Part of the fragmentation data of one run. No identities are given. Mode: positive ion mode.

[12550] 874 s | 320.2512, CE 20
strong (>30%): 57.068 184.886 203.864 211.147 213.990 261.100 320.250
medium (5-30%): 66.072 134.063 204.836 208.760 214.008 223.246 248.971

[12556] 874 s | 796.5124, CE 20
strong (>30%): 184.071
medium (5-30%): 57.054 86.095 124.998 146.979 191.101 575.499 603.547 655.552 683.010 721.477 758.555 780.546 796.514

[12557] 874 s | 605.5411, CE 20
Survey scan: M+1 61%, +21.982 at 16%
strong (>30%): 55.054 121.097 274.089 277.215 369.352 605.541
medium (5-30%): 111.970 112.967 136.898 143.038 288.164 341.302 417.977 598.653

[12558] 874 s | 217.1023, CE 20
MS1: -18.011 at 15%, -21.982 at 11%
strong (>30%): 45.167 45.766 60.509 63.249 69.758 71.629 86.179 122.391 174.625 207.599 213.859

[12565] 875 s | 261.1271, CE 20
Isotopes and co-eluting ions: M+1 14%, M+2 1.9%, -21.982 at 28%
strong (>30%): 136.925 261.128
medium (5-30%): 41.973 76.958 140.918 145.902 163.059 185.857

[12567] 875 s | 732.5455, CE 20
strong (>30%): 184.071
medium (5-30%): 60.042 136.048 185.074 186.074 278.276 518.083 549.480 732.544
weak (<5%): 199.177 262.251 274.088 353.803 524.266

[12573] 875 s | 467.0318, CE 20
strong (>30%): 43.017 172.913 184.072 262.060 315.174 319.193 331.168 387.073 388.081 389.083 405.084 465.143 467.033
medium (5-30%): 319.102

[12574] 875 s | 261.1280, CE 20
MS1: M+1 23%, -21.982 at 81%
strong (>30%): 51.939 159.945 261.126
medium (5-30%): 94.873 130.863 148.158 164.830 256.009

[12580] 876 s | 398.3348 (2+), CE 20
strong (>30%): 184.070 264.264 318.103
medium (5-30%): 43.055 44.013 45.033 55.053 57.070 67.053 71.074 121.063 262.253 284.978 319.108

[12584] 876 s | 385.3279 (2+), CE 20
strong (>30%): 43.056 184.072 236.232 264.265
medium (5-30%): 42.168 42.373 43.850 45.574 55.079 67.053 162.044 242.122 265.270 308.124

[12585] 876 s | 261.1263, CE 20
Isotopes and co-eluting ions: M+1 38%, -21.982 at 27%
strong (>30%): 57.071 188.058 261.126
medium (5-30%): 91.923 244.941 256.145

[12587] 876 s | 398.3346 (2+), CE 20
strong (>30%): 43.053 45.033 55.053 57.068 71.085 133.085 184.071 262.250 264.263 271.152 318.103 319.102 319.187 337.199

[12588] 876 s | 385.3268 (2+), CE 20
strong (>30%): 184.070 264.266
medium (5-30%): 54.034 71.086 126.020 183.134 261.364 262.246 264.299 264.357 265.267 283.829 388.280
weak (<5%): 43.617

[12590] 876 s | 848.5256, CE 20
strong (>30%): 124.997 495.326 575.494 597.473 612.555 652.584 702.702 721.465 780.546 781.536 801.028 836.763 846.885 848.519

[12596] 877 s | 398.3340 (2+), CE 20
strong (>30%): 67.053 184.070 264.268
medium (5-30%): 43.054 45.033 86.093 124.996 148.002 185.064 262.248 264.186 265.269 272.152 318.105

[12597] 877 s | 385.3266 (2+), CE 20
strong (>30%): 43.052 45.035 57.070 59.048 124.999 184.069 236.234 366.363
medium (5-30%): 44.115 46.908 67.632 70.432 169.065 264.273

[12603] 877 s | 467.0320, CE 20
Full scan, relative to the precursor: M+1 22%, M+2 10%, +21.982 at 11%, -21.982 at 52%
strong (>30%): 467.028
medium (5-30%): 118.062 137.131 148.921 177.107 211.915 242.174 303.208 339.217 387.077 388.077 405.086 443.252 465.387

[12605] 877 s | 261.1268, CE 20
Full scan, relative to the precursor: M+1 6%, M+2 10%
strong (>30%): 85.029 186.101 233.067 261.130
medium (5-30%): 49.059 73.989 153.969 228.233

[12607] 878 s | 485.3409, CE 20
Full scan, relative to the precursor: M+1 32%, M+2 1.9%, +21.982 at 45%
strong (>30%): 45.033 60.049 133.000 133.082 136.048 149.094 183.028 193.117 316.267 405.213 441.833 442.326 450.315 485.343

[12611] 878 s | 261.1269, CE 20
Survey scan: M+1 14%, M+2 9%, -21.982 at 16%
strong (>30%): 41.038 83.083 261.128
medium (5-30%): 244.842 255.150

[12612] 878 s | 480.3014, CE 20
strong (>30%): 55.054 339.284
medium (5-30%): 57.068 72.048 112.991 114.957 142.025 157.062 184.070 264.265 271.020 295.080 340.287 470.740

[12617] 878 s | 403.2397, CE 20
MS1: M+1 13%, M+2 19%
strong (>30%): 184.071 295.092 403.239
medium (5-30%): 55.053 90.883 98.882 135.040 139.985 143.045 225.959 287.276 307.093 368.925 375.053

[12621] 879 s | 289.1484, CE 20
strong (>30%): 83.021 177.025 233.091 243.249 249.181
medium (5-30%): 56.045 154.156 154.985 263.140

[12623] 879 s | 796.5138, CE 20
strong (>30%): 184.071 796.516
medium (5-30%): 60.082 124.998 130.188 146.981 317.893 750.563 758.552 780.538 780.603 781.541 782.546 794.590

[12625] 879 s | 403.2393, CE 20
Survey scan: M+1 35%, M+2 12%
strong (>30%): 103.053 123.042 218.070 265.079 283.262 403.240
medium (5-30%): 122.067 123.115 129.068 170.192 228.214 251.066 277.083 377.060

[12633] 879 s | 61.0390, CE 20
strong (>30%): 48.810

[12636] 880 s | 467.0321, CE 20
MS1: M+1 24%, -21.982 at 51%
strong (>30%): 90.977 149.924 157.954 281.009 291.320 328.063 380.905 387.077 432.158 465.387 467.035
medium (5-30%): 81.066 111.940 389.089

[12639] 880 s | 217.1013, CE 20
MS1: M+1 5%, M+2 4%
strong (>30%): 58.634 60.128 63.529 64.942 72.955 81.834 104.253 136.296 157.574 183.470 191.527

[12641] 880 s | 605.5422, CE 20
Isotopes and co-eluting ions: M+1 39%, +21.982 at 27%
strong (>30%): 69.069 246.791 605.539
medium (5-30%): 40.960 57.964 76.001 77.981 108.913 236.066 288.236 329.957 454.840 467.039 527.395

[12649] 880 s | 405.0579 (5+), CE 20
strong (>30%): 184.071
medium (5-30%): 41.038 55.056 56.049 98.981 104.109 185.057 192.087 258.217 262.253 264.265 407.234 479.328 545.380

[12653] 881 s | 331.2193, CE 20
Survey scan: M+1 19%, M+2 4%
strong (>30%): 289.144 331.220
medium (5-30%): 61.008 114.910 129.960 320.901 328.975

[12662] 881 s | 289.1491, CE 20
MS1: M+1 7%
strong (>30%): 177.024 233.088 261.218 289.149
medium (5-30%): 41.981 77.093 215.850 249.180 267.204

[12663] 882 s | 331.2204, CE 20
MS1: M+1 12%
strong (>30%): 81.071 115.050 188.997 276.189 331.218
medium (5-30%): 130.007 175.840 192.054 222.251 305.069 325.677

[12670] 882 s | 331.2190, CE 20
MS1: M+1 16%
strong (>30%): 57.070 177.164
medium (5-30%): 55.960 129.062 139.118 144.161 176.804 193.201 207.941 259.016 267.148

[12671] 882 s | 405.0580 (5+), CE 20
strong (>30%): 184.071 264.265
medium (5-30%): 43.053 55.063 57.069 57.091 67.053 86.098 104.105 146.967 262.253 334.164 335.017 336.183

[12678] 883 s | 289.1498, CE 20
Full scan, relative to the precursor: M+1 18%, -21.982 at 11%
strong (>30%): 130.904 215.185 268.995

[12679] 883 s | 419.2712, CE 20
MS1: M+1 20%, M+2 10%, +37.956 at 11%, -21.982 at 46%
strong (>30%): 55.054 79.054 419.273
medium (5-30%): 43.059 112.966 112.988 125.004 141.124 155.014 167.202 170.992 180.178 191.052 287.953

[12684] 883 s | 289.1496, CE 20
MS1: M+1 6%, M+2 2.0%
strong (>30%): 149.987 193.997
medium (5-30%): 88.888 170.955 238.839 261.892 267.723 270.095

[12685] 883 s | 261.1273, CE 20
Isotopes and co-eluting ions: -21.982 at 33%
strong (>30%): 55.054 261.127
medium (5-30%): 58.993 124.023 138.089 152.885

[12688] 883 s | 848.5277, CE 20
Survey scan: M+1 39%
strong (>30%): 146.981 184.071 538.770 597.478 598.477 780.541 848.531
medium (5-30%): 86.095 186.076 403.236 575.470 664.553 762.580 832.571

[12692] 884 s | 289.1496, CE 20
strong (>30%): 43.054 64.926 161.130 164.870 203.014
medium (5-30%): 44.561 47.140 54.883 79.037 80.302 88.540 103.755 113.606 120.244

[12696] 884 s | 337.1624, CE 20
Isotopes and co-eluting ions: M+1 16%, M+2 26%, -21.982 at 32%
strong (>30%): 51.940 55.054 57.076 114.089 163.148 200.027 221.111 309.229
medium (5-30%): 95.020 124.125 154.950 211.764 233.871 282.831

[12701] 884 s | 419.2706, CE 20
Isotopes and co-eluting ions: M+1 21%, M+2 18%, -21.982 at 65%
strong (>30%): 419.270
medium (5-30%): 45.032 98.985 124.998 163.015 185.010 258.103 309.112 337.138 402.238 408.243
weak (<5%): 69.074 128.891 155.009

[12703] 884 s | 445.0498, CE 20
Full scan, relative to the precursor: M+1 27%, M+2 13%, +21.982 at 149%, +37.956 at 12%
strong (>30%): 133.028 193.999 365.097 411.235 425.390 426.387
medium (5-30%): 53.037 136.047 158.132 172.988 294.144 323.192 349.100 443.402

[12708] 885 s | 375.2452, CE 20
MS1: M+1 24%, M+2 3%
strong (>30%): 296.121 375.246
medium (5-30%): 124.995 165.018 217.863 297.122
weak (<5%): 47.971 62.929 123.042 167.203 177.792 191.077 195.003 212.038

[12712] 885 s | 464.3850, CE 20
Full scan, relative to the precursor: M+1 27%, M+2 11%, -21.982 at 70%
strong (>30%): 464.382
medium (5-30%): 79.060 121.099 122.972 133.101 136.050 137.016 148.990 185.057 366.097 387.075 405.086
weak (<5%): 64.930 91.057

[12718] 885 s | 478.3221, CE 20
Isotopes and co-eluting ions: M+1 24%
strong (>30%): 337.164 339.283 433.799 437.049 463.261
medium (5-30%): 91.908 112.113 118.089 174.986 177.916 203.758 205.118 226.243 478.329

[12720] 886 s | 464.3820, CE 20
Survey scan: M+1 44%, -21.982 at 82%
strong (>30%): 366.098 464.382
medium (5-30%): 98.988 182.903 193.020 281.999 288.155 318.165 338.159 365.298 420.035 433.804 447.278
weak (<5%): 62.959

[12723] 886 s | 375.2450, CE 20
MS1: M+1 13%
strong (>30%): 375.244
medium (5-30%): 69.069 197.949 294.107 296.117
weak (<5%): 83.094 172.149 206.066 235.108 237.055 247.070 276.118 280.799 348.041

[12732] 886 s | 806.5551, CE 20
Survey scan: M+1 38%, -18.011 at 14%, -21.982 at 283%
strong (>30%): 146.979 184.071 806.553
medium (5-30%): 69.067 86.095 362.231 465.229 601.509 603.523 623.495 626.511 780.547 781.542 804.534

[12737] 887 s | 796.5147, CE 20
strong (>30%): 184.072
medium (5-30%): 146.982 162.954 443.073 589.490 597.482 598.493 626.567 749.516 780.539 781.549 786.592 794.593 796.508

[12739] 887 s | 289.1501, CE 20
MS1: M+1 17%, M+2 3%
strong (>30%): 53.001 120.965 165.066 175.084 177.030 219.083
medium (5-30%): 79.952 97.040 177.124 226.276

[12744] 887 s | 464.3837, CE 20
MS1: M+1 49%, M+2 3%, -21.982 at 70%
strong (>30%): 464.383
medium (5-30%): 44.049 71.950 144.098 147.956 183.029 186.084 191.925 297.160 366.097 377.187 387.077 402.225 405.087

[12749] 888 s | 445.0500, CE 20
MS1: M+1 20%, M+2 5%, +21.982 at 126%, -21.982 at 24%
strong (>30%): 71.073 183.913 184.068 245.076 265.253 278.217 297.149 311.285 319.191 337.202 347.086 351.175 365.093 425.397

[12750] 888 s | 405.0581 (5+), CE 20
strong (>30%): 41.039 45.032 57.069 69.069 129.068 167.033 184.070 185.074 225.048 237.217 262.247 263.252 264.267 265.521

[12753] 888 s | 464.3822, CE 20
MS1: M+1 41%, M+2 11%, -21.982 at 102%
strong (>30%): 464.384
medium (5-30%): 55.055 139.855 173.017 184.074 327.250 334.166 364.184 385.289 405.088 435.309 448.312
weak (<5%): 300.798 387.078

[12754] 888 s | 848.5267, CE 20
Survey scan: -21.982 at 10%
strong (>30%): 184.071 575.497 576.515 597.482 598.479 603.334 663.485 712.229 722.483 780.539 781.536 782.587 840.735 848.530

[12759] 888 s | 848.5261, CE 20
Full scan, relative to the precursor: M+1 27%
strong (>30%): 524.824 575.493 780.539 782.546 848.514
medium (5-30%): 139.005 146.980 184.074 279.139 319.256 597.478 598.479 603.531 724.792

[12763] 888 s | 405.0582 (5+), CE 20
strong (>30%): 41.038 57.070 60.080 104.105 123.044 184.071 264.266
medium (5-30%): 71.086 95.084 181.021 202.998 247.072 262.252 291.726

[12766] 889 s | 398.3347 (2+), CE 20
strong (>30%): 45.033 55.054 57.069 79.054 83.087 95.085 121.060 165.089 184.071 250.249 264.262 337.198
medium (5-30%): 86.095 271.149

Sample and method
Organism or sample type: Homo sapiens
MS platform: Bruker TIMS tof MS
Preparation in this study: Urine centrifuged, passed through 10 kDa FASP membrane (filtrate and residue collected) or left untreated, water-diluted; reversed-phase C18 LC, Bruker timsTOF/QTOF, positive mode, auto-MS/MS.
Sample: extract: FASP filtrate; material: urine; chromatography: Reversed phase; Bruker Intensity Solo 1.8 C18-2 (2.1 × 100 mm 1.8 μm 90 Å); sample source: Urine; factor: Metabolite peak Area
Study: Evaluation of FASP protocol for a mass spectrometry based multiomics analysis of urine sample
